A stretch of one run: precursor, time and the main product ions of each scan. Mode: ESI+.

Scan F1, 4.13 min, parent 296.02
Ion m/z:
215.0009; 229.9875; 242.9972; 243.9672; 247.9983; 254.9954; 257.9828; 261.0063; 272.0149; 273.0062; 289.9730; 290.0231; 291.0170; 292.0201
Int.:
6; 15; 10; 48; 10; 15; 29; 9; 9; 59; 26; 17; 100; 9

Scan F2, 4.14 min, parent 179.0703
Ion m/z:
81.0340; 91.0547; 93.0703; 103.0546; 108.0573; 119.0494; 121.0650; 123.0806; 133.0649; 136.0520; 151.0754; 152.0788; 164.0468; 179.0703
Int.:
18; 36; 12; 9; 10; 17; 10; 29; 28; 12; 97; 19; 9; 100

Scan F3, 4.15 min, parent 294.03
Ion m/z:
199.9977; 227.9927; 241.0006; 241.9718; 253.0002; 254.9790; 255.9875; 259.0114; 269.0106; 270.0135; 271.0114; 287.9777; 288.0243; 289.0216
Int.:
7; 24; 15; 41; 21; 8; 35; 9; 9; 50; 80; 23; 13; 100

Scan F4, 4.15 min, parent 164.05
Ion m/z:
84.9601; 107.0495; 108.0573; 113.9638; 121.0287; 123.0441; 134.0363; 135.0441; 136.0519; 141.0546; 147.0436; 149.0234; 150.0272; 164.0468
Int.:
2; 3; 5; 1; 2; 1; 2; 7; 5; 2; 2; 39; 1; 100

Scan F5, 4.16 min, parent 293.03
Ion m/z:
227.9926; 241.9718; 250.9996; 252.0031; 253.0007; 255.9875; 269.0107; 270.0136; 271.0116; 287.0212; 287.9773; 288.0240; 289.0218
Int.:
3; 7; 11; 2; 2; 5; 100; 25; 13; 25; 4; 7; 17

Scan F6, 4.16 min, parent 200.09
Ion m/z:
123.0805; 133.0649; 151.0755; 152.0788; 153.0809; 154.0833; 155.0703; 156.0737; 157.0753; 179.0705; 180.0738; 181.0758; 182.0783; 200.0888
Int.:
3; 3; 17; 7; 32; 3; 3; 3; 13; 18; 4; 100; 12; 8

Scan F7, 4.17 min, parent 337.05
Ion m/z:
63.9577; 221.9970; 225.9923; 236.9847; 240.0077; 242.0234; 243.9662; 254.9946; 262.0133; 273.0063; 289.0214; 290.0243; 291.0170; 292.0189
Int.:
17; 15; 6; 6; 14; 38; 13; 21; 7; 39; 6; 19; 100; 8

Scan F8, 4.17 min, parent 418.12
Ion m/z:
257.0691; 359.0688; 372.0778; 373.0860; 374.0901; 392.1042; 393.1179; 401.0812; 402.0890; 403.0923; 404.0948; 418.1158
Int.:
2; 2; 5; 23; 8; 4; 4; 8; 78; 31; 3; 100

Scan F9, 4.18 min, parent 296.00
Ion m/z:
221.9971; 225.9921; 229.9877; 236.9847; 240.0078; 242.0238; 243.9673; 254.9952; 257.9830; 272.0172; 273.0064; 289.9730; 290.0235; 291.0170
Int.:
11; 14; 15; 11; 10; 22; 44; 30; 26; 13; 51; 26; 20; 100

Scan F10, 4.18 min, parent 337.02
Ion m/z:
197.9975; 221.9971; 225.9926; 236.9843; 240.0081; 242.0238; 243.9665; 254.9953; 272.0128; 273.0061; 289.0211; 290.0229; 291.0172; 292.0210
Int.:
8; 14; 8; 8; 17; 47; 10; 21; 8; 41; 7; 20; 100; 7

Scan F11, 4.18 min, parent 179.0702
Ion m/z:
81.0341; 91.0548; 93.0702; 103.0546; 119.0496; 121.0648; 123.0807; 133.0650; 136.0516; 137.0605; 145.0331; 151.0754; 164.0471; 179.0703
Int.:
11; 27; 8; 8; 13; 8; 24; 24; 9; 6; 6; 89; 7; 100

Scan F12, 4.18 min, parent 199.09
Ion m/z:
120.0527; 124.0840; 134.0683; 138.0633; 151.0755; 152.0788; 153.0809; 155.0702; 156.0737; 157.0751; 179.0704; 180.0737; 181.0755; 199.0861
Int.:
3; 5; 5; 3; 8; 42; 5; 4; 13; 2; 4; 100; 18; 12

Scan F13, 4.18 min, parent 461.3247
Ion m/z:
107.0857; 109.1017; 119.0857; 121.1012; 133.1013; 159.1167; 173.1323; 189.1636; 205.1223; 207.1379; 219.1381; 407.2946; 425.3061; 443.3153
Int.:
12; 15; 15; 13; 14; 17; 13; 15; 100; 28; 33; 23; 22; 37

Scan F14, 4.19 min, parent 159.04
Ion m/z:
55.9351; 106.9923; 115.0231; 117.9598; 125.0027; 127.0227; 128.9509; 129.0187; 135.9454; 135.9990; 136.0281; 145.0334; 146.9613; 153.9559
Int.:
33; 13; 18; 14; 16; 12; 41; 8; 20; 9; 74; 100; 13; 9

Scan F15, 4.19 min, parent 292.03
Ion m/z:
250.9996; 269.0106; 270.0132; 287.0212; 288.0244
Int.:
11; 100; 6; 25; 2

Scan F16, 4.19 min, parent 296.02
Ion m/z:
197.9972; 225.9921; 229.9881; 236.9845; 240.0071; 242.0236; 243.9674; 254.9949; 257.9828; 262.0130; 273.0064; 289.9730; 290.0231; 291.0171
Int.:
13; 18; 13; 17; 13; 24; 43; 36; 23; 14; 55; 28; 15; 100

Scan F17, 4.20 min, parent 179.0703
Ion m/z:
81.0340; 91.0547; 93.0703; 103.0546; 119.0495; 121.0650; 123.0806; 133.0649; 136.0518; 137.0601; 145.0334; 151.0754; 152.0787; 179.0703
Int.:
17; 36; 12; 10; 18; 11; 30; 29; 11; 9; 14; 98; 19; 100

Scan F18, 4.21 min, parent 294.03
Ion m/z:
227.9926; 241.0004; 241.9720; 246.0031; 253.0006; 254.9790; 255.9873; 259.0116; 269.0108; 270.0135; 271.0114; 287.9772; 288.0243; 289.0217
Int.:
13; 9; 45; 8; 16; 7; 26; 7; 8; 37; 60; 24; 11; 100

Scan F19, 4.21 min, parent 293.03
Ion m/z:
241.9717; 250.9996; 252.0024; 253.0003; 255.9876; 269.0105; 270.0133; 271.0115; 287.0210; 287.9770; 288.0238; 289.0214
Int.:
9; 10; 3; 2; 4; 100; 27; 11; 29; 5; 8; 21

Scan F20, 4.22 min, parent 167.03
Ion m/z:
84.9601; 113.9638; 115.9641; 116.9724; 117.9596; 133.0051; 135.0087; 135.9984; 139.0751; 142.9669; 144.0141; 148.0101; 153.0193; 167.0337
Int.:
8; 10; 21; 6; 9; 14; 14; 14; 6; 8; 100; 18; 14; 51

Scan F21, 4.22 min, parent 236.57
Ion m/z:
63.8919; 63.8958; 145.0337; 149.0232; 151.0752; 155.0701; 179.0701; 180.0735; 183.9117; 197.0807; 198.0836; 213.0603; 213.9222; 235.0271
Int.:
10; 7; 8; 16; 22; 38; 77; 7; 7; 100; 9; 8; 10; 23

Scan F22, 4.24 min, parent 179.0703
Ion m/z:
81.0339; 91.0545; 93.0702; 103.0544; 119.0492; 121.0647; 123.0804; 133.0646; 136.0518; 137.0594; 145.0335; 151.0752; 164.0463; 179.0700
Int.:
13; 28; 9; 7; 16; 10; 27; 21; 9; 9; 8; 90; 7; 100

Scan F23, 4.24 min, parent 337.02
Ion m/z:
163.0753; 178.0622; 197.9971; 221.9973; 226.9991; 236.9842; 240.0076; 242.0232; 253.9860; 254.9946; 262.0125; 273.0057; 290.0247; 291.0168
Int.:
11; 11; 13; 29; 10; 17; 37; 98; 15; 39; 16; 51; 22; 100

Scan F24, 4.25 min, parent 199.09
Ion m/z:
92.0580; 120.0526; 124.0840; 134.0684; 138.0634; 151.0756; 152.0789; 153.0810; 155.0703; 156.0738; 179.0705; 180.0738; 181.0758; 199.0862
Int.:
2; 2; 5; 4; 3; 8; 42; 5; 4; 13; 4; 100; 19; 12

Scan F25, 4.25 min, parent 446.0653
Ion m/z:
63.9281; 269.0120; 371.0203; 385.0371; 386.0423; 389.0324; 400.0610; 403.0484; 404.0532; 417.0271; 428.0564; 431.0434; 432.0479; 446.0666
Int.:
12; 7; 7; 46; 10; 16; 11; 87; 13; 45; 8; 42; 7; 100

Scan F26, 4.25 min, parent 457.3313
Ion m/z:
109.1015; 119.0858; 121.1012; 173.1327; 187.1123; 187.1486; 189.1641; 199.1120; 201.1277; 201.1635; 202.1312; 203.1435; 215.1434; 219.1384
Int.:
6; 5; 5; 4; 4; 8; 4; 7; 100; 6; 8; 7; 35; 10

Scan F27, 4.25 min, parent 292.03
Ion m/z:
250.9998; 269.0108; 270.0142; 287.0212
Int.:
11; 100; 5; 27

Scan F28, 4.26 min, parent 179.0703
Ion m/z:
81.0340; 91.0546; 93.0703; 103.0546; 119.0494; 121.0650; 123.0806; 133.0648; 136.0281; 136.0518; 145.0334; 151.0753; 152.0787; 179.0703
Int.:
16; 34; 11; 9; 16; 10; 30; 27; 15; 10; 25; 97; 17; 100

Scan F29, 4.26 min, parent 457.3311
Ion m/z:
95.0859; 109.1013; 133.1009; 173.1322; 186.1036; 187.1113; 189.1634; 199.1118; 201.1274; 202.1308; 203.1438; 215.1430; 216.1463; 219.1382
Int.:
4; 4; 4; 3; 3; 5; 3; 7; 100; 21; 6; 33; 9; 3

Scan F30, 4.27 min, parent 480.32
Ion m/z:
85.0702; 137.0594; 201.1272; 215.1440; 241.1208; 242.1245; 278.6927; 450.7664; 461.3063; 464.2903; 465.2946; 480.3170
Int.:
1; 1; 2; 2; 6; 1; 1; 1; 2; 16; 9; 100

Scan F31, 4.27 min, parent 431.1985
Ion m/z:
119.0608; 195.0921; 220.0873; 221.0906; 237.1139; 238.1169; 253.0384; 271.0502; 313.1452; 314.1487; 431.1987
Int.:
3; 10; 100; 9; 22; 2; 4; 7; 53; 7; 90

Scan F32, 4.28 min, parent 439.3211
Ion m/z:
95.0860; 107.0860; 109.1015; 121.1016; 173.0964; 173.1328; 187.1481; 189.1635; 199.1116; 201.1275; 202.1311; 203.1432; 215.1432; 439.3222
Int.:
8; 8; 10; 7; 7; 7; 10; 7; 7; 100; 10; 12; 38; 10

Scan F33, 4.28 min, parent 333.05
Ion m/z:
251.0004; 269.0107; 270.0135; 287.0212; 292.0262
Int.:
7; 100; 8; 35; 7

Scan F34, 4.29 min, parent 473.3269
Ion m/z:
81.0705; 95.0861; 109.1014; 119.0859; 121.1013; 133.1019; 147.1170; 159.1175; 173.1329; 189.1276; 203.1436; 205.1235; 217.1229; 235.1330
Int.:
28; 42; 29; 33; 42; 32; 31; 36; 34; 39; 26; 31; 74; 100

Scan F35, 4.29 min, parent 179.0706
Ion m/z:
81.0345; 91.0553; 93.0708; 103.0551; 119.0501; 121.0656; 123.0813; 133.0658; 136.0526; 137.0608; 145.0342; 151.0763; 164.0478; 179.0714
Int.:
13; 28; 9; 8; 14; 8; 24; 24; 12; 9; 12; 85; 9; 100

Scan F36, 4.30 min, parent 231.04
Ion m/z:
63.9698; 149.0608; 150.0685; 157.0426; 170.0139; 177.0557; 178.0635; 179.0668; 185.0375; 189.0323; 198.0093; 213.0326; 214.0361; 231.0433
Int.:
4; 3; 6; 3; 4; 25; 53; 3; 26; 5; 5; 100; 7; 58

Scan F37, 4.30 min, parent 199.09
Ion m/z:
92.0586; 120.0534; 124.0849; 134.0692; 138.0642; 151.0765; 152.0798; 153.0820; 155.0714; 156.0748; 179.0716; 180.0749; 181.0769; 199.0874
Int.:
2; 3; 4; 5; 3; 8; 43; 6; 4; 13; 4; 100; 20; 12

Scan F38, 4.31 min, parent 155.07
Ion m/z:
72.9381; 90.9487; 95.0501; 113.9646; 123.0450; 131.9751; 140.0474; 141.0556; 155.0711
Int.:
55; 9; 4; 99; 4; 17; 5; 2; 100

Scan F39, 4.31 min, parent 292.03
Ion m/z:
251.0013; 269.0122; 270.0152; 287.0229; 292.0288
Int.:
10; 100; 5; 33; 3

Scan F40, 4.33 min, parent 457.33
Ion m/z:
95.0859; 107.0859; 109.1017; 119.0858; 121.1016; 133.1015; 159.1171; 173.1328; 177.1276; 201.1276; 203.1438; 215.1429; 219.1384; 439.3215
Int.:
26; 20; 28; 34; 29; 26; 22; 24; 21; 100; 22; 37; 23; 22

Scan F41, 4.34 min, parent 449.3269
Ion m/z:
95.0859; 107.0862; 109.1017; 133.1009; 141.0912; 161.1325; 163.1479; 165.1274; 173.1328; 177.1277; 179.1437; 205.1592; 207.1386; 431.3183
Int.:
21; 17; 19; 22; 100; 19; 20; 35; 19; 31; 24; 18; 17; 23

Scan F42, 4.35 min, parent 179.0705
Ion m/z:
63.8934; 81.0340; 91.0547; 93.0704; 108.0573; 119.0495; 121.0651; 123.0806; 133.0650; 136.0515; 145.0334; 151.0754; 164.0466; 179.0704
Int.:
10; 15; 31; 10; 7; 15; 7; 29; 25; 12; 11; 100; 10; 97

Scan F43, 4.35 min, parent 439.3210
Ion m/z:
64.0152; 95.0860; 107.0860; 119.0858; 121.1015; 133.1012; 159.1169; 163.1482; 173.1326; 187.1482; 189.1636; 201.1275; 202.1308; 215.1432
Int.:
11; 9; 13; 10; 13; 10; 10; 12; 17; 33; 10; 100; 9; 39

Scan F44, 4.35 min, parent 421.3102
Ion m/z:
95.0860; 107.0859; 109.1014; 119.0857; 121.1015; 123.1170; 133.1013; 159.1169; 173.1326; 187.1482; 189.1637; 201.1275; 202.1309; 215.1431
Int.:
5; 6; 7; 7; 10; 5; 9; 10; 17; 41; 8; 100; 7; 52

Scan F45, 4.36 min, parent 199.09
Ion m/z:
92.0580; 120.0527; 124.0840; 134.0682; 151.0754; 152.0788; 153.0809; 155.0703; 156.0738; 157.0755; 179.0704; 180.0737; 181.0756; 199.0862
Int.:
3; 3; 5; 5; 8; 40; 5; 4; 13; 2; 4; 100; 18; 13

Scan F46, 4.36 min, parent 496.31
Ion m/z:
63.9675; 225.0885; 226.0947; 227.1045; 239.1045; 240.1118; 253.1197; 461.3069; 462.2727; 463.2802; 464.2848; 477.2980; 478.3014; 496.3118
Int.:
8; 24; 8; 7; 13; 24; 12; 6; 42; 48; 16; 61; 34; 100

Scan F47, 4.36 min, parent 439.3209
Ion m/z:
95.0860; 107.0859; 121.1015; 133.1013; 159.1169; 163.1482; 173.1325; 187.1482; 188.1516; 189.1640; 201.1275; 202.1308; 215.1431; 216.1465
Int.:
9; 15; 14; 11; 10; 11; 18; 37; 9; 10; 100; 25; 43; 11

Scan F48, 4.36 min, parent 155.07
Ion m/z:
72.9378; 90.9482; 95.0496; 113.9641; 123.0444; 131.9745; 140.0469; 155.0704
Int.:
55; 12; 3; 100; 4; 21; 3; 80

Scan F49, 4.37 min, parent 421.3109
Ion m/z:
109.1016; 119.0859; 121.1015; 123.1172; 133.1014; 159.1171; 173.1327; 187.1484; 188.1518; 189.1642; 201.1277; 202.1310; 215.1434; 216.1467
Int.:
8; 8; 13; 7; 10; 13; 19; 45; 9; 9; 100; 21; 51; 12

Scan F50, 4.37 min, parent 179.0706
Ion m/z:
81.0341; 91.0548; 93.0704; 119.0496; 121.0651; 123.0807; 133.0650; 136.0282; 136.0520; 137.0602; 145.0336; 151.0755; 152.0789; 179.0705
Int.:
15; 32; 12; 17; 10; 28; 26; 12; 9; 9; 20; 95; 17; 100

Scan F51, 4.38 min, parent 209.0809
Ion m/z:
103.0545; 105.0703; 117.9599; 135.0807; 149.0599; 161.0598; 163.0758; 167.0703; 179.0704; 185.9277; 191.0703; 192.0739; 203.9385; 209.0809
Int.:
3; 6; 5; 4; 4; 25; 4; 5; 14; 2; 100; 6; 6; 63

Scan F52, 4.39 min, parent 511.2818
Ion m/z:
241.0613; 248.9641; 493.2726
Int.:
71; 69; 100

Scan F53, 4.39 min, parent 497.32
Ion m/z:
63.9261; 225.0889; 226.0939; 240.1102; 253.1203; 254.1215; 453.2965; 463.2763; 464.2857; 465.2872; 469.3307; 478.3026; 479.3066; 497.3236
Int.:
7; 1; 1; 2; 1; 1; 1; 4; 3; 1; 1; 7; 4; 100

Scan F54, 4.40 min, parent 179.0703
Ion m/z:
63.8919; 81.0341; 91.0547; 93.0704; 108.0573; 119.0494; 121.0652; 123.0806; 133.0650; 136.0520; 137.0600; 145.0338; 151.0754; 179.0703
Int.:
13; 16; 27; 11; 8; 12; 9; 26; 22; 8; 9; 9; 96; 100

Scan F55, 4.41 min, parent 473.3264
Ion m/z:
95.0860; 107.0860; 109.1015; 119.0858; 121.1013; 133.1013; 147.1170; 189.1633; 203.1430; 205.1225; 217.1225; 231.1378; 427.3217; 473.3265
Int.:
46; 60; 48; 40; 52; 58; 33; 35; 34; 54; 100; 33; 65; 44

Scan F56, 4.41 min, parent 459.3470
Ion m/z:
95.0858; 107.0860; 109.1014; 119.0858; 121.1016; 177.1278; 177.1637; 187.1484; 189.1640; 191.1432; 201.1640; 203.1434; 205.1588; 217.1591
Int.:
63; 49; 52; 65; 63; 71; 70; 51; 74; 94; 45; 99; 100; 79

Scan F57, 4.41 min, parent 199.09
Ion m/z:
120.0526; 124.0840; 134.0683; 138.0632; 151.0754; 152.0788; 153.0808; 155.0701; 156.0737; 157.0751; 179.0704; 180.0736; 181.0756; 199.0860
Int.:
3; 5; 5; 3; 9; 41; 5; 4; 13; 2; 4; 100; 19; 11

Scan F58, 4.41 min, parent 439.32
Ion m/z:
95.0860; 107.0857; 109.1014; 119.0857; 121.1015; 133.1015; 135.1167; 145.1007; 159.1170; 173.1331; 187.1478; 201.1274; 203.1428; 215.1430
Int.:
26; 26; 22; 19; 28; 18; 20; 21; 26; 26; 35; 100; 22; 44

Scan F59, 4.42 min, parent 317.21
Ion m/z:
55.0550; 83.0860; 95.0859; 105.0701; 109.1014; 127.1119; 131.0855; 133.1012; 145.1012; 147.1167; 159.1170; 253.1950; 271.2045; 281.1896
Int.:
74; 100; 44; 35; 70; 55; 27; 29; 34; 24; 39; 27; 27; 25

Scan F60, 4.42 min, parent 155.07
Ion m/z:
63.9593; 72.9377; 90.9482; 95.0495; 113.9639; 123.0442; 131.9743; 140.0468; 155.0703
Int.:
3; 56; 12; 2; 100; 2; 23; 3; 59

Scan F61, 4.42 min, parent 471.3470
Ion m/z:
95.0859; 107.0856; 109.1017; 119.0861; 121.1013; 133.1012; 135.1169; 159.1166; 161.1322; 187.1482; 189.1640; 201.1637; 203.1798; 205.1579
Int.:
48; 47; 41; 39; 50; 41; 43; 39; 39; 81; 60; 100; 34; 35

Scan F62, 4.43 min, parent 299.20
Ion m/z:
95.0859; 109.1015; 121.1011; 131.0856; 145.1011; 159.1166; 161.0959; 169.1010; 183.1168; 187.1479; 197.0961; 253.1947; 281.1901; 299.2006
Int.:
49; 30; 33; 28; 39; 26; 29; 100; 28; 48; 55; 41; 31; 36

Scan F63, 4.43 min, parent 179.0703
Ion m/z:
81.0340; 91.0546; 93.0703; 119.0494; 121.0649; 123.0806; 133.0648; 136.0283; 136.0518; 137.0600; 145.0334; 151.0753; 152.0786; 179.0703
Int.:
16; 31; 12; 17; 9; 29; 29; 11; 10; 9; 19; 97; 17; 100

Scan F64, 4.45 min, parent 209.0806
Ion m/z:
64.0975; 117.9600; 121.0651; 123.0807; 125.0599; 149.0600; 151.0754; 161.0598; 163.0755; 167.0704; 179.0703; 191.0703; 203.9389; 209.0809
Int.:
7; 4; 4; 9; 7; 3; 23; 4; 5; 23; 8; 23; 5; 100

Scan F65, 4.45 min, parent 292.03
Ion m/z:
109.1013; 251.0001; 269.0106; 270.0139; 287.0213; 292.0264
Int.:
2; 10; 100; 6; 28; 2

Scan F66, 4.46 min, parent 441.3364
Ion m/z:
95.0859; 107.0858; 109.1014; 119.0857; 121.0649; 121.1013; 175.1481; 185.1326; 189.1637; 203.1430; 205.1587; 217.1586; 423.3260; 441.3369
Int.:
35; 13; 22; 13; 13; 12; 13; 13; 11; 100; 15; 25; 20; 22

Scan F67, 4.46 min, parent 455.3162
Ion m/z:
95.0858; 107.0860; 109.1012; 119.0857; 121.1013; 133.1015; 135.1170; 159.1167; 161.1324; 187.1476; 199.1114; 201.1280; 215.1427; 217.1223
Int.:
60; 57; 61; 60; 58; 58; 44; 49; 42; 54; 45; 97; 46; 100

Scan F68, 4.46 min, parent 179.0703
Ion m/z:
81.0340; 91.0546; 93.0703; 108.0570; 119.0492; 121.0650; 123.0806; 133.0648; 136.0519; 137.0599; 145.0332; 151.0753; 164.0468; 179.0703
Int.:
13; 26; 10; 7; 15; 7; 24; 23; 9; 7; 8; 96; 8; 100

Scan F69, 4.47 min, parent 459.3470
Ion m/z:
95.0859; 109.1014; 121.0647; 123.1171; 133.1011; 185.1323; 189.1638; 203.1430; 204.1466; 205.1591; 217.1584; 423.3250; 441.3364; 442.3414
Int.:
32; 22; 8; 8; 10; 11; 11; 100; 9; 9; 21; 29; 44; 9

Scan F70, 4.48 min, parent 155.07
Ion m/z:
72.9377; 90.9481; 113.9639; 131.9743; 140.0467; 155.0702
Int.:
53; 14; 100; 25; 2; 48

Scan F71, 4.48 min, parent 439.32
Ion m/z:
95.0860; 107.0857; 109.1017; 119.0855; 121.1012; 133.1013; 159.1170; 173.1325; 187.1481; 189.1638; 201.1275; 203.1431; 215.1432; 439.3202
Int.:
57; 42; 57; 52; 66; 40; 52; 53; 91; 39; 100; 47; 56; 52

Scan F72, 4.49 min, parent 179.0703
Ion m/z:
81.0340; 91.0546; 93.0703; 119.0494; 121.0649; 123.0806; 133.0648; 136.0284; 136.0518; 137.0600; 145.0333; 151.0753; 152.0787; 179.0703
Int.:
16; 32; 12; 15; 10; 27; 27; 9; 10; 9; 20; 93; 17; 100

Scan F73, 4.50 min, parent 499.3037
Ion m/z:
55.0387; 93.0701; 95.0858; 107.0859; 133.1014; 156.9619; 185.0959; 187.1478; 239.8102; 306.0409; 343.3642; 359.2179; 499.3016
Int.:
1; 1; 1; 1; 1; 1; 1; 1; 1; 1; 1; 1; 100

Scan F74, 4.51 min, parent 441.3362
Ion m/z:
95.0860; 107.0858; 109.1012; 119.0855; 121.1014; 133.1013; 135.1167; 159.1169; 175.1479; 201.1635; 203.1430; 205.1588; 217.1587; 423.3265
Int.:
35; 27; 30; 22; 30; 20; 23; 25; 27; 29; 100; 64; 35; 51

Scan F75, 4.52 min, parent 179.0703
Ion m/z:
81.0340; 91.0547; 93.0703; 103.0546; 108.0575; 119.0493; 123.0806; 133.0648; 136.0522; 137.0600; 145.0332; 151.0753; 164.0466; 179.0703
Int.:
12; 29; 11; 7; 7; 18; 24; 23; 9; 9; 10; 93; 7; 100

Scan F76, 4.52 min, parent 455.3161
Ion m/z:
95.0856; 107.0858; 109.1015; 119.0858; 121.1013; 133.1010; 145.1010; 159.1166; 173.1326; 199.1118; 201.1277; 203.1428; 217.1222; 455.3206
Int.:
23; 20; 21; 21; 25; 19; 18; 19; 20; 17; 18; 19; 100; 21

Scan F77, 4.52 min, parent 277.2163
Ion m/z:
67.0548; 79.0548; 81.0704; 93.0703; 95.0859; 105.0702; 107.0858; 109.1015; 121.1013; 133.1013; 135.1168; 147.1168; 149.1324; 277.2165
Int.:
33; 56; 55; 100; 49; 22; 74; 28; 76; 22; 73; 27; 45; 29

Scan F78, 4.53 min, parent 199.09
Ion m/z:
92.0579; 120.0526; 124.0839; 134.0682; 151.0754; 152.0787; 153.0805; 155.0701; 156.0736; 157.0751; 179.0704; 180.0736; 181.0756; 199.0861
Int.:
2; 3; 5; 5; 8; 43; 6; 4; 13; 3; 4; 100; 19; 12

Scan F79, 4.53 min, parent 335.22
Ion m/z:
69.0706; 95.0721; 95.0863; 151.0753; 167.0698; 209.0810; 210.0841; 211.0867; 265.1656; 271.0111; 289.0223; 335.2190
Int.:
3; 3; 3; 5; 5; 55; 88; 29; 13; 12; 33; 100

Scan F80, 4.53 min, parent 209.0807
Ion m/z:
117.9597; 121.0651; 123.0806; 125.0599; 139.0755; 149.0594; 151.0754; 161.0596; 163.0755; 167.0703; 179.0703; 191.0703; 203.9384; 209.0809
Int.:
4; 4; 9; 7; 2; 2; 25; 3; 3; 22; 8; 18; 3; 100

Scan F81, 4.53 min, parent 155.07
Ion m/z:
72.9376; 90.9480; 113.9638; 131.9742; 155.0701
Int.:
54; 14; 100; 25; 36

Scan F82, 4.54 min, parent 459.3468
Ion m/z:
95.0858; 107.0856; 109.1014; 119.0857; 121.1012; 133.1011; 159.1165; 161.0960; 185.1322; 187.1481; 203.1430; 217.1587; 221.1532; 441.3415
Int.:
51; 27; 40; 29; 35; 28; 28; 39; 32; 31; 100; 27; 71; 26

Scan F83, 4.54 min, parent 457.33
Ion m/z:
95.0861; 107.0857; 109.1016; 119.0858; 121.1015; 147.1169; 159.1174; 173.1326; 187.1479; 201.1276; 203.1431; 219.1383; 439.3221; 457.3347
Int.:
55; 57; 43; 39; 43; 39; 45; 45; 48; 65; 100; 39; 48; 55

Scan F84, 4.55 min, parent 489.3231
Ion m/z:
95.0863; 107.0862; 109.1018; 119.0861; 121.1017; 133.1016; 135.1172; 145.1018; 147.1172; 159.1172; 175.1123; 187.1124; 189.1279; 217.1227
Int.:
99; 82; 87; 83; 100; 90; 58; 59; 63; 84; 97; 80; 60; 80

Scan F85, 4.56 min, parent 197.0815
Ion m/z:
81.0345; 91.0554; 119.0503; 123.0816; 133.0658; 137.0608; 151.0766; 152.0799; 155.0715; 179.0717; 180.0751; 197.0825
Int.:
2; 2; 3; 4; 4; 3; 41; 2; 14; 100; 5; 57

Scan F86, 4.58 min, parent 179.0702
Ion m/z:
63.9659; 81.0340; 91.0546; 93.0702; 119.0493; 121.0648; 123.0805; 133.0648; 136.0518; 137.0596; 145.0333; 151.0752; 164.0466; 179.0703
Int.:
8; 14; 26; 9; 14; 8; 27; 25; 9; 8; 9; 95; 8; 100

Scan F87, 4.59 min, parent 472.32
Ion m/z:
95.0867; 107.0868; 109.1025; 119.0868; 121.1024; 133.1024; 145.1024; 159.1184; 187.1129; 201.1292; 205.1599; 215.1449; 217.1240; 233.1193
Int.:
58; 59; 59; 62; 63; 64; 40; 52; 46; 82; 40; 50; 100; 78

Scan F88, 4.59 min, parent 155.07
Ion m/z:
72.9380; 90.9484; 113.9643; 131.9748; 155.0708
Int.:
53; 16; 100; 26; 38

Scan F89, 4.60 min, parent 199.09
Ion m/z:
92.0583; 120.0530; 124.0844; 134.0686; 138.0637; 151.0759; 152.0793; 153.0814; 155.0709; 156.0742; 179.0710; 180.0742; 181.0761; 199.0867
Int.:
2; 3; 4; 4; 3; 8; 41; 5; 4; 12; 5; 100; 18; 13

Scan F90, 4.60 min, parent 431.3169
Ion m/z:
95.0862; 119.0859; 133.1016; 145.1015; 151.1119; 159.1170; 161.1328; 173.1326; 177.1279; 191.1436; 193.1233; 201.1642; 207.1386; 221.1541
Int.:
25; 27; 21; 22; 26; 21; 27; 27; 22; 27; 21; 42; 24; 100

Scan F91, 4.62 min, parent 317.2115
Ion m/z:
55.0550; 83.0861; 95.0860; 107.0859; 109.1015; 119.0858; 121.1014; 133.1013; 145.1013; 159.1169; 253.1953; 271.2057; 299.2007; 317.2113
Int.:
31; 46; 53; 34; 68; 35; 28; 40; 28; 37; 32; 41; 57; 100

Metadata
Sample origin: Euphorbiaceae
Instrument: Q-Exactive Plus
Preparation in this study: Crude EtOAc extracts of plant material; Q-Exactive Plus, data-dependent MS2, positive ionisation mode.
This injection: method: Q-Exactive Plus, ddMS2, positive mode; setting: New Caledonia; material: plant crude extract; extract: ethyl acetate
Data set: New Caledonian Euphorbiaceae part1
